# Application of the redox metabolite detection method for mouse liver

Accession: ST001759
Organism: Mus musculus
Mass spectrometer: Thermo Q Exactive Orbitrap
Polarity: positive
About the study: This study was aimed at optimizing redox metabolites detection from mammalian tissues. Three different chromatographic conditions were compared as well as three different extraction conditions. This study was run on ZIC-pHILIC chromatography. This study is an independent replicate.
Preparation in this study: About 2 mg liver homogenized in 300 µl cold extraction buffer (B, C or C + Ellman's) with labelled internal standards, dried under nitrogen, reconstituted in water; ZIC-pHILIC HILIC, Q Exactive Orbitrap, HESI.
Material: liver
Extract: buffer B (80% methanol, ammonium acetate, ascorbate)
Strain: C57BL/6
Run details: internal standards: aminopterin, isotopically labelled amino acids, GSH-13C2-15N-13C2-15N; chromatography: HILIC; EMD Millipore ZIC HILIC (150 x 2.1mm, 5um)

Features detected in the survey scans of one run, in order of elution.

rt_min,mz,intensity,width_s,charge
9.92,582.994,8.6e4,9,-
9.92,375.002,8.5e4,11,-
9.92,405.000,8.4e4,8,-
9.92,412.944,7.7e4,13,-
9.92,435.300,6.6e4,59,-
9.92,416.053,6.5e4,9,-
9.92,155.010,6.3e4,13,-
9.92,293.020,6.2e4,19,-
9.92,139.055,5.6e4,15,-
9.92,176.962,4.9e4,13,-
9.92,113.071,4.5e4,16,-
9.92,404.973,4.4e4,6,-
9.92,619.015,3.7e4,6,-
9.92,169.086,3.5e4,14,-
9.92,198.974,3.2e4,11,-
9.92,139.112,3.1e4,76,-
9.92,237.169,2.5e4,23,-
9.92,219.097,2.2e4,14,-
9.95,382.981,1.5e5,13,-
9.95,410.980,1.3e5,14,-
9.95,190.047,1.1e5,11,-
9.95,284.052,7.9e4,16,-
9.95,296.056,7.5e4,8,-
9.95,210.977,6.5e4,10,-
9.95,258.984,6.4e4,15,-
9.95,426.983,6.2e4,9,-
9.95,576.977,6.1e4,10,-
9.95,425.022,5.8e4,8,-
9.95,353.020,5.8e4,11,-
9.95,184.009,5.4e4,11,-
9.95,573.491,5.3e4,30,-
9.95,367.003,5.1e4,11,-
9.95,236.017,5.0e4,13,-
9.95,277.043,4.8e4,15,-
9.95,298.976,4.5e4,20,-
9.95,611.101,4.4e4,11,-
9.95,520.436,4.2e4,13,-
9.95,173.013,3.9e4,11,-
9.95,131.118,3.7e4,50,-
9.95,600.049,3.6e4,7,-
